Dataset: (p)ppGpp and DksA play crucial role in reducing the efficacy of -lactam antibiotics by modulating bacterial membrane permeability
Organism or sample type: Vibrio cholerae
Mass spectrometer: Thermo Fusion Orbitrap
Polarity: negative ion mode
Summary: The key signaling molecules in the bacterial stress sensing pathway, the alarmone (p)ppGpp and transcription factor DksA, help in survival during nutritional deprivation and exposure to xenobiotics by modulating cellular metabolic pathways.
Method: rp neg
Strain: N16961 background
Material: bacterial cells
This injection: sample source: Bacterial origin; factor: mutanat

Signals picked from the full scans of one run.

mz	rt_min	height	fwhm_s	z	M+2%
177.9569	12.53	1.4e4	80	-	-
588.8980	12.53	1.1e4	43	-	-
184.9503	12.53	7.5e3	41	-	-
166.9941	12.53	5.7e3	19	-	-
150.9467	12.53	3.7e3	12	-	-
170.9442	12.56	1.1e4	44	-	-
201.9324	12.56	6.8e3	21	-	-
279.8569	12.56	5.5e3	30	-	-
595.8597	12.56	4.6e3	28	-	-
152.9253	12.56	4.4e3	25	-	-
366.9024	12.56	4.4e3	32	-	-
388.9132	12.56	4.1e3	20	-	-
408.8872	12.56	3.6e3	34	-	-
149.0243	12.56	3.5e3	20	-	-
186.9340	12.56	3.1e3	18	-	-
146.9385	12.59	3.4e4	34	-	-
96.9694	12.59	2.8e4	30	-	-
136.8628	12.59	1.3e4	11	-	-
202.9610	12.59	6.9e3	41	-	-
181.9766	12.59	5.1e3	68	-	-
174.8277	12.59	5.0e3	55	-	-
348.8596	12.59	4.0e3	11	-	-
315.9338	12.59	4.0e3	12	-	-
90.9926	12.61	1.3e4	39	-	-
91.0115	12.61	1.1e4	82	-	-
131.9843	12.61	4.9e3	16	-	-
327.8593	12.61	4.0e3	23	-	-
298.9436	12.61	3.7e3	28	-	-
218.9635	12.61	3.6e3	21	-	-
172.9413	12.61	2.9e3	11	-	-
91.0140	12.64	1.5e4	16	-	-
280.9383	12.64	1.1e4	44	-	-
313.8807	12.64	5.3e3	58	-	-
140.0351	12.64	3.7e3	27	-	-
606.6552	12.67	4.7e3	16	-	-
237.9562	12.67	3.6e3	28	-	-
434.8900	12.67	3.3e3	21	-	-
130.9790	12.70	3.6e3	21	-	-
96.9599	12.73	3.1e4	25	-	-
91.2348	12.73	5.6e3	18	-	-
